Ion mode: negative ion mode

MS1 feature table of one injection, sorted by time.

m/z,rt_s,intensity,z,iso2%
905.503,1080,2.3e1,-,-
693.587,1080,2.0e1,-,-
785.599,1080,1.8e1,-,-
245.804,1080,1.8e1,-,-
408.788,1080,6.2e1,-,-
554.713,1080,5.9e1,-,-
638.653,1080,5.4e1,-,-
436.727,1080,4.0e1,-,-
455.782,1080,3.9e1,-,-
626.638,1080,3.7e1,-,-
105.940,1080,1.9e1,-,-
754.576,1080,1.7e1,-,-
634.673,1080,1.4e1,-,-
771.583,1081,3.6e1,-,-
639.644,1081,3.4e1,-,-
614.655,1081,1.7e1,-,-
645.634,1081,1.4e1,-,-
718.632,1081,3.4e1,-,-
421.793,1081,3.3e1,-,-
497.715,1081,2.5e1,-,-
819.576,1081,1.5e1,-,-
642.646,1082,5.9e1,-,-
137.012,1082,4.7e1,-,-
572.715,1082,4.4e1,-,-
523.713,1082,4.3e1,-,-
261.874,1082,3.1e1,-,-
504.734,1082,2.1e1,-,-
710.581,1082,2.1e1,-,-
741.583,1082,1.8e1,-,-
643.637,1082,1.7e1,-,-
326.839,1082,1.6e1,-,-
979.484,1082,1.5e1,-,-
542.706,1082,3.0e1,-,-
670.625,1082,2.5e1,-,-
641.639,1082,2.4e1,-,-
626.656,1083,4.0e1,-,-
492.718,1083,3.7e1,-,-
319.811,1083,2.7e1,-,-
784.595,1083,2.3e1,-,-
876.531,1083,2.2e1,-,-
